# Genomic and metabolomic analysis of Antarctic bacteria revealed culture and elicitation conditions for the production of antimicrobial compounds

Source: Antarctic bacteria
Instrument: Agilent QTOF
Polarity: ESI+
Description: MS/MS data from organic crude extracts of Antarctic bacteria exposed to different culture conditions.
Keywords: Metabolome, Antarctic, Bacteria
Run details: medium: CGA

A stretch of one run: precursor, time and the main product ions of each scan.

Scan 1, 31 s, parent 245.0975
mass = [145.067,98.942,86.994,83.942,75.012,72.929,70.949,69.938,62.978,60.980,59.922,56.934,55.930,54.028]
i = [12.5,4.9,4.1,9.3,11.5,100.0,10.2,3.2,12.1,18.0,5.3,20.1,13.4,6.5]

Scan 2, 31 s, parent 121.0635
mass = [74.006,65.031,63.015,62.007,60.997,57.926,55.930,53.032,52.021,51.017,50.010]
i = [6.6,4.4,13.2,16.3,4.0,2.1,5.0,2.4,8.3,100.0,27.7]

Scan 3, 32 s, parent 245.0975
mass = [116.978,86.998,85.984,78.990,72.931,70.956,59.001,58.060,57.936,56.956,56.933]
i = [5.0,13.6,6.4,13.9,100.0,9.8,15.6,9.5,10.7,4.2,17.2]

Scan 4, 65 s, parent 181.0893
mass = [91.043,89.029,78.036,77.030,68.038,65.029,63.014,62.006,56.007,54.039,52.996,52.025,51.017,50.010]
i = [9.4,25.3,13.5,50.9,16.2,36.4,15.8,11.9,13.8,9.7,19.8,52.1,100.0,14.9]

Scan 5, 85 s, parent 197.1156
mass = [118.071,117.067,91.054,78.045,77.038,70.067,67.053,66.048,65.038,64.026,63.021,55.054,51.023,50.017]
i = [17.4,13.1,77.3,29.1,78.8,18.1,20.3,20.5,100.0,13.6,16.8,23.9,59.8,20.5]

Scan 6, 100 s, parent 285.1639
mass = [192.018,169.002,167.997,141.004,138.990,115.998,115.004,108.006,107.017,105.024,77.007,72.904]
i = [34.2,4.3,18.9,43.8,19.6,38.3,84.9,21.4,38.3,80.6,100.0,37.4]

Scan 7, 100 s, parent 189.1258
mass = [138.994,129.016,128.007,116.008,115.004,100.993,91.014,89.002,87.992,81.033,77.005,65.010,63.992,51.001]
i = [15.0,25.8,28.7,24.7,100.0,14.6,96.9,31.4,8.9,18.8,86.3,44.2,11.1,38.2]

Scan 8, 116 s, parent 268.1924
mass = [181.055,169.067,168.061,167.052,166.045,128.047,118.054,117.043,115.041,91.042,77.029,66.039,65.032,51.017]
i = [15.5,17.5,42.5,100.0,18.7,20.6,60.6,41.1,28.0,45.8,61.3,31.0,15.8,34.5]

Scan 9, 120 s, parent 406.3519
mass = [267.812,159.084,89.049,86.082,86.048,85.089,71.060,70.056,60.036,58.063,58.056,57.063,56.045,55.049]
i = [6.2,5.5,7.3,5.5,10.2,8.0,8.0,100.0,4.0,5.0,7.4,32.2,13.1,5.4]

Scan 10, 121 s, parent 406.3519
mass = [377.916,132.089,95.058,88.065,84.068,82.054,72.074,71.063,70.058,68.044,60.037,58.060,57.064,55.046]
i = [6.5,4.2,6.8,11.7,6.0,2.1,7.3,6.5,100.0,6.7,3.7,14.5,26.1,5.1]

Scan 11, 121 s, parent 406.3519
mass = [403.769,365.207,286.107,102.079,100.064,88.068,86.091,70.058,67.046,58.058,57.064,56.043,55.047,55.036]
i = [4.7,4.2,8.3,5.7,5.6,17.1,6.4,100.0,5.0,4.1,66.7,20.7,7.8,6.7]

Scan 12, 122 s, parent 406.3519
mass = [367.877,282.051,144.085,97.095,88.069,84.069,77.033,74.055,72.072,71.065,70.058,68.044,58.057,57.063]
i = [11.1,3.6,7.1,6.7,8.4,5.4,5.0,9.6,4.7,8.5,100.0,3.8,6.0,34.6]

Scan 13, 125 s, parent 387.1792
mass = [106.091,105.088,104.079,103.071,93.087,92.072,91.069,80.070,79.068,78.055,77.053,65.048,60.052,51.032]
i = [4.6,100.0,2.8,21.3,2.4,3.7,7.4,6.1,45.8,3.2,51.6,6.4,2.9,3.4]

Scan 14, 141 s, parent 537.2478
mass = [389.137,372.108,313.107,298.089,285.105,284.092,283.086,271.105,271.079,270.102,247.084,196.085,171.056,144.044]
i = [29.5,29.1,68.0,43.9,40.5,50.8,36.7,29.5,30.8,54.1,45.9,39.4,35.7,100.0]

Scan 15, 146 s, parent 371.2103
mass = [258.090,241.085,230.095,210.076,193.074,192.065,181.074,181.051,180.067,167.070,166.064,153.059,128.059,78.044]
i = [33.7,32.3,37.3,33.2,39.3,31.9,43.8,31.8,48.6,35.6,100.0,58.7,32.9,42.0]

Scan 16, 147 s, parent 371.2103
mass = [241.088,210.078,208.081,193.079,192.067,182.059,181.068,180.061,178.063,167.067,166.062,153.058,128.053,78.045]
i = [44.3,73.9,46.0,44.0,37.4,48.5,54.9,48.2,39.1,39.7,54.6,100.0,36.7,73.6]

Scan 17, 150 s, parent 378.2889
mass = [195.089,184.098,183.086,169.078,168.078,167.071,140.058,119.058,117.055,107.061,93.056,92.048,90.032,55.054]
i = [10.4,62.2,15.1,10.6,79.5,100.0,6.7,15.3,7.7,36.3,36.4,9.4,6.9,33.5]

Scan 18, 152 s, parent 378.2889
mass = [195.090,184.098,183.094,168.079,167.071,166.063,119.058,108.067,107.060,93.056,92.053,66.044,55.054,53.037]
i = [10.4,85.8,10.8,64.2,100.0,11.4,14.9,10.5,26.2,34.5,5.6,6.0,24.6,5.8]

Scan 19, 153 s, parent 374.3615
mass = [281.349,184.125,168.109,167.101,130.083,119.078,107.079,93.070,90.061,70.076,69.079,58.073,57.080,55.062]
i = [17.8,36.9,33.3,36.0,16.9,13.5,35.0,15.0,13.9,100.0,14.7,15.0,79.3,22.4]

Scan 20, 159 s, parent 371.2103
mass = [195.068,178.065,167.069,166.062,121.085,120.080,118.064,106.064,103.053,93.057,92.048,77.038,65.038,57.069]
i = [7.5,10.5,12.5,25.1,10.0,100.0,24.2,10.8,13.3,54.1,22.9,27.6,28.8,9.1]

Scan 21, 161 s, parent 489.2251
mass = [119.048,106.071,105.070,103.053,91.053,79.053,77.038]
i = [3.1,8.6,100.0,6.8,7.7,11.7,10.6]

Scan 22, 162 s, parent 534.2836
mass = [119.036,111.035,106.061,105.058,103.042,93.059,91.042,85.019,83.040,79.042,77.028,69.024,55.047,55.012]
i = [7.8,3.0,11.0,100.0,5.7,12.6,7.8,7.9,4.1,5.3,7.7,8.0,7.9,2.8]

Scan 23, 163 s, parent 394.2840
mass = [184.080,183.073,168.064,167.054,134.032,120.067,108.053,107.049,106.043,93.047,92.039,80.043,65.032,55.048]
i = [100.0,56.2,16.1,34.5,31.6,12.4,19.5,62.6,12.6,69.7,16.6,20.0,13.4,55.1]

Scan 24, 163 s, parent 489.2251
mass = [119.038,106.060,105.059,103.042,93.060,91.045,79.045,78.034,77.030,65.032]
i = [7.1,8.5,100.0,10.7,3.3,8.4,17.3,2.1,16.8,2.2]

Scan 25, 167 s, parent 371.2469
mass = [341.189,340.187,339.184,325.166,324.154,323.148,199.128,198.126,184.109,182.096,181.092,169.085,158.093,157.086]
i = [3.4,29.7,100.0,7.5,2.4,3.0,2.6,14.3,19.0,8.0,3.2,2.3,6.5,18.9]

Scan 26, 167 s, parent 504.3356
mass = [175.133,174.126,159.104,158.096,146.093,145.087,144.080,134.095,133.081,132.079,130.064,118.065,117.056,106.062]
i = [16.7,100.0,47.0,28.4,22.1,53.9,43.4,12.1,13.0,94.1,11.0,60.4,12.0,11.7]

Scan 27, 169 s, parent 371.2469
mass = [340.186,339.183,338.165,326.167,325.164,324.156,311.147,185.111,184.111,182.091,168.079,158.090,157.086,156.078]
i = [33.1,100.0,3.2,4.4,12.5,4.3,2.8,3.1,17.8,8.7,2.8,5.4,24.6,10.4]

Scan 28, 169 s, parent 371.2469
mass = [341.193,340.189,339.182,337.164,325.171,212.089,198.130,185.110,184.111,182.097,167.077,158.096,157.087,77.038]
i = [5.9,34.2,100.0,4.0,9.3,4.6,6.3,5.8,14.7,9.7,4.5,9.1,23.3,8.6]

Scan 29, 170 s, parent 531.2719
mass = [133.063,120.087,119.085,117.069,107.083,105.068,104.061,103.053,92.056,91.054,79.054,65.038,55.053]
i = [6.1,12.0,100.0,4.0,3.3,8.0,3.7,3.0,2.5,20.2,3.1,2.1,3.2]

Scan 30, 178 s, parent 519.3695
mass = [306.123,251.065,250.061,233.036,215.023,174.028,156.020,147.114,105.067,91.052,77.037,58.073,57.070,55.053]
i = [4.7,12.2,59.4,4.1,3.5,9.2,28.1,7.7,6.3,11.1,4.9,6.2,100.0,3.6]
